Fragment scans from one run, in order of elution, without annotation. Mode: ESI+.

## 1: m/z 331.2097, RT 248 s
331.2102;100%|329.1946;19%|270.9189;3%

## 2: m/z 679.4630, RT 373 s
679.4608;100%

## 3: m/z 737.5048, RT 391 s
737.5035;100%|645.0471;4%|513.7667;3%

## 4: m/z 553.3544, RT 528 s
553.3522;100%|87.0442;20%|551.6403;15%|550.6300;14%|530.3498;9%|355.0706;7%|341.1966;6%

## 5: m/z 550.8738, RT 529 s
87.0458;100%|530.3496;58%

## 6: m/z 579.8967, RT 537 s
87.0451;100%|262.8739;27%|450.8251;27%|559.3635;25%

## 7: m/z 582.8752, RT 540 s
582.8783;100%|87.0444;30%|158.9692;10%|559.3661;10%|559.8690;9%|417.2540;8%|240.9222;6%

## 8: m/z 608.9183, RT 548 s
87.0453;100%|588.3953;32%|203.1335;24%|88.0487;20%|117.0905;12%|261.1771;11%

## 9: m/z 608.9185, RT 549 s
87.0458;100%|588.3922;26%|203.1308;16%|117.0936;8%|341.2015;7%|362.8305;6%|175.1370;6%|591.3784;6%

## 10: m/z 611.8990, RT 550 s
611.8990;100%|87.0447;22%|588.3907;10%|588.9031;6%|359.2115;3%|203.1299;3%|417.2495;3%|341.2043;3%|200.9513;3%

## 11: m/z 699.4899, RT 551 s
699.4861;100%|117.0927;16%|175.1370;8%|99.0805;6%|311.3029;5%|233.1789;5%|226.9530;5%

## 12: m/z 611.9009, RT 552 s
611.8970;100%|87.0455;24%|589.4011;7%|203.1310;7%|200.9533;7%|588.3859;6%|588.9095;5%

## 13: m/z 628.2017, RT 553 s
355.0756;100%|223.0663;56%|299.0666;49%|285.0158;35%|359.0338;26%|356.0735;24%|225.0474;23%|357.0769;16%|371.1079;16%|300.0659;14%|429.1014;10%|372.1062;10%|301.0627;9%|297.0832;9%|373.0882;8%|267.0057;8%|286.0150;7%|430.0945;7%|224.0661;6%|167.0560;6%|360.0387;6%|341.0214;6%|281.0558;5%|445.1240;5%|287.0120;5%|226.0458;5%|149.0475;5%|91.0589;4%

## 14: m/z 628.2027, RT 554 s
355.0757;100%|223.0668;60%|299.0667;48%|285.0145;46%|225.0480;33%|356.0766;31%|359.0358;26%|371.1070;19%|357.0746;15%|300.0655;15%|372.1096;10%|224.0644;10%|297.0858;10%|286.0139;10%|429.0943;9%|360.0334;9%|167.0573;9%|267.0024;9%|301.0631;9%|73.0466;8%|149.0469;7%|91.0585;7%|361.0302;7%|226.0455;6%|281.0537;6%|287.0111;6%|373.0961;5%|303.0287;5%|341.0201;5%

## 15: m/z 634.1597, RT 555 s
634.1586;100%|357.0729;35%|358.0721;25%|223.0698;21%|226.9547;15%|356.0771;11%|301.0645;11%|287.0132;10%|373.1003;10%|158.9648;10%|355.0755;9%|225.0632;8%|288.0077;8%|73.0481;8%|226.0668;7%|224.0693;7%|375.0816;7%|299.0677;7%|359.0702;6%|631.4214;6%|300.0701;6%|374.1019;6%|169.0601;6%

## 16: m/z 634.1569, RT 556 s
634.1587;100%|357.0737;32%|631.4114;29%|226.9549;26%|158.9667;26%|300.0654;23%|225.0484;22%|87.0473;20%|632.4224;20%|299.0706;19%|223.0684;18%|359.0700;18%|302.0659;15%|224.0687;13%|358.0690;12%|301.0619;11%

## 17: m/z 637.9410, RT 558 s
87.0451;100%|203.1314;34%|226.9567;29%|635.1507;27%|617.4173;25%|158.9653;20%|175.1362;17%|636.1575;16%|634.1560;15%|417.2513;14%|362.9365;14%|145.0882;12%|399.2319;12%|322.8696;11%|390.8583;11%|261.1755;10%

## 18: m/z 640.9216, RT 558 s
640.9185;100%|87.0457;30%|617.9229;5%|618.4148;4%|417.2499;4%|617.4127;4%|460.8155;4%|283.2696;3%|399.2466;3%|115.0773;3%|475.2918;3%|145.0884;2%

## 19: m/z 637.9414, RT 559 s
87.0449;100%|617.4160;20%|203.1310;17%|635.1536;14%|617.9137;14%|226.9560;14%|158.9664;13%|117.0945;12%|145.0872;11%|261.1753;9%|417.2514;8%|200.1264;7%|359.2113;7%|341.1960;7%|233.1761;7%|115.0796;6%|175.1346;6%|390.8561;5%|528.8105;5%

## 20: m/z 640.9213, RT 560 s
640.9204;100%|87.0452;30%|617.4215;6%|617.9144;4%|203.1329;3%|399.2431;3%|341.1986;2%|145.0881;2%|283.2647;2%|533.3471;2%|618.9095;2%

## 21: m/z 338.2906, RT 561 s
338.2907;100%|134.0991;24%|266.1942;9%|267.2018;5%|184.8939;4%|298.3140;4%

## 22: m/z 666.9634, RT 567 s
87.0455;100%|203.1312;13%|417.2462;9%|145.0891;8%|200.1253;7%|646.4295;6%|226.9568;5%|261.1774;5%|88.0479;5%|475.3035;5%|233.1795;5%|204.1382;5%|647.4413;5%

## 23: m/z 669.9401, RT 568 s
669.9427;100%|87.0444;17%|203.1323;6%|646.4396;5%|646.9325;5%|145.0885;4%|647.4470;3%|261.1718;3%|184.8936;2%|475.2899;2%|359.2088;2%|319.2171;2%

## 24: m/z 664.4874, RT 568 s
87.0456;100%|203.1315;22%|261.1764;10%|117.0929;10%|226.9558;9%|175.1363;8%|88.0489;6%|118.0938;6%|649.4164;5%|341.1985;5%|662.4220;5%|417.2509;5%

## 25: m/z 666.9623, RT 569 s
87.0457;100%|646.4391;18%|203.1300;15%|145.0880;15%|117.0931;13%|417.2533;9%|226.9577;8%|233.1788;7%|646.9402;7%|175.1344;6%|81.0303;6%|261.1726;6%|475.2958;5%|359.2144;5%|200.1240;4%|341.1989;4%|622.0294;4%

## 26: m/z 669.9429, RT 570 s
669.9427;100%|87.0454;25%|646.4391;7%|646.9385;6%|533.3378;4%|203.1256;3%|359.2077;3%|261.1753;2%|417.2569;2%|475.2954;2%|591.3791;2%|341.2023;2%|399.2438;2%|145.0884;2%|647.4451;2%|457.2931;1%|200.1241;1%

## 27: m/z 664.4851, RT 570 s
87.0455;100%|117.0928;17%|203.1314;15%|261.1713;14%|175.1358;13%|646.4402;12%|233.1787;10%|533.3259;9%|475.2906;9%|90.9770;8%|145.0869;8%|399.2367;7%|417.2526;7%|226.9562;6%|200.1253;6%|359.2147;5%

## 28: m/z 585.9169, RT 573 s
157.1256;100%|582.8849;77%|184.8932;51%|99.0822;44%|583.8951;44%|90.9794;36%|583.3815;36%|487.3372;32%|565.8919;31%|582.8345;31%

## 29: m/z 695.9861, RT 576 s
87.0459;100%|203.1308;26%|226.9539;21%|117.0947;21%|175.1349;17%|693.4450;15%

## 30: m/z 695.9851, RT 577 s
87.0456;100%|203.1316;28%|675.4581;19%|145.0880;15%|117.0935;10%|675.9786;8%|233.1798;7%|88.0499;7%|226.9545;7%|676.4665;6%|200.1235;6%|341.2002;6%|646.4468;6%|255.1588;6%|175.1408;6%|693.4531;5%|261.1792;5%|90.9794;5%

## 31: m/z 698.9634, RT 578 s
698.9653;100%|87.0459;30%|203.1312;12%|675.4592;7%|675.9643;6%|145.0877;4%|341.1973;3%|261.1782;3%|417.2444;3%|457.2864;2%|200.1228;2%|255.1583;2%|319.2148;2%|399.2467;2%|475.2975;2%|676.4526;2%|226.9565;2%

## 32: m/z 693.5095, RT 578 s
87.0457;100%|203.1316;17%|691.4737;15%|226.9572;13%|117.0934;11%|145.0895;11%|175.1346;9%|533.3362;9%|475.2998;9%|591.3783;8%|88.0492;7%|200.1248;7%|690.5295;7%|649.4211;6%|233.1776;6%|115.0768;6%|341.1997;5%|690.4680;5%|417.2523;5%|399.2428;5%

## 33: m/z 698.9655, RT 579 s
698.9666;100%|87.0460;19%|203.1326;8%|675.4628;6%|675.9627;3%|226.9571;3%|341.1953;3%|200.1263;3%|229.1470;2%|417.2552;2%|676.4664;2%|261.1749;2%|533.3378;2%|145.0911;2%|475.3018;2%|591.3775;2%|319.2163;2%|81.0324;2%|649.4205;1%|359.2130;1%|399.2494;1%|515.3358;1%|88.0518;1%

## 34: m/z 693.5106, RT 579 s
87.0458;100%|203.1327;20%|691.4730;15%|117.0946;14%|261.1748;13%|417.2536;12%|341.2017;10%|233.1795;9%|145.0876;9%|226.9552;6%|157.1251;6%|175.1380;6%|88.0491;6%|649.4191;5%|399.2472;5%|675.4592;5%|101.0988;5%|515.3174;5%|359.2098;4%|689.4598;4%|533.3452;4%|216.9264;4%|262.1826;4%|475.2954;4%

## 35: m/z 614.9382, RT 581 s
611.9008;100%|611.4071;82%|157.1259;77%|612.4151;68%|594.4134;41%|87.0457;41%|444.7842;34%|371.2465;32%|117.0923;30%|97.0670;29%|594.9163;28%

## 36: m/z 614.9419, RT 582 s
157.1260;100%|611.9033;50%|611.3983;46%|594.4150;34%|612.4059;32%|87.0454;27%|362.8340;27%|158.9675;21%|216.9238;21%|353.2333;20%|99.0829;20%|215.1697;17%|226.9561;16%|573.3721;16%

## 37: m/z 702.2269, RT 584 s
698.9659;100%|355.0787;71%|699.4671;56%|223.0672;39%|359.0363;34%|299.0677;32%|698.4662;31%|356.0778;26%|371.1071;19%|226.9555;18%|699.9693;18%|429.0953;18%|285.0174;17%|360.0334;13%|225.0502;9%|357.0745;9%|675.9656;9%|297.0885;8%|700.4820;8%|286.0135;8%|224.0736;8%|300.0713;7%|73.0487;7%|361.0373;7%|676.4683;7%|430.1023;6%|281.0594;6%|373.0844;6%|446.1310;6%|149.0463;6%|341.0214;5%|431.0995;5%|675.4642;4%|372.1075;4%

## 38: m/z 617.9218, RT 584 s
617.9189;100%|540.0189;64%|157.1257;20%|558.0247;20%|477.9963;19%|476.0075;11%|594.4133;11%|351.9666;9%|87.0483;8%|415.9846;8%|594.9119;7%|393.9763;7%|158.9699;7%|215.1716;7%|331.9590;6%|99.0836;6%|615.5793;6%|429.2841;6%|541.0162;6%|457.9953;5%|395.9831;5%|413.9763;5%

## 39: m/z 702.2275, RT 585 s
698.9681;100%|355.0781;83%|299.0670;48%|223.0689;48%|699.4658;44%|359.0349;43%|357.0731;30%|356.0791;29%|371.1100;28%|225.0469;27%|698.4666;24%|285.0169;22%|429.0995;22%|360.0366;20%|699.9724;15%|300.0685;13%|226.9569;13%|158.9692;11%|445.1278;9%|297.0890;8%|167.0554;8%|281.0546;8%|286.0159;8%|373.0947;8%|224.0659;7%|358.0790;7%|91.0594;7%|341.0209;7%|700.4754;6%|374.0957;6%|301.0623;5%|361.0262;5%|101.0624;5%|372.1002;5%|73.0466;5%|430.0987;5%

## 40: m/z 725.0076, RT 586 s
87.0462;100%|203.1339;36%|200.1239;27%|117.0947;23%|261.1749;18%|81.0313;16%|252.8786;16%|145.0883;14%|175.1375;14%|226.9577;13%|707.4694;13%|319.2152;13%|341.2007;13%|591.3821;11%|258.1798;11%|704.9936;11%|417.2584;10%

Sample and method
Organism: Mus musculus
Instrument: maXis
Preparation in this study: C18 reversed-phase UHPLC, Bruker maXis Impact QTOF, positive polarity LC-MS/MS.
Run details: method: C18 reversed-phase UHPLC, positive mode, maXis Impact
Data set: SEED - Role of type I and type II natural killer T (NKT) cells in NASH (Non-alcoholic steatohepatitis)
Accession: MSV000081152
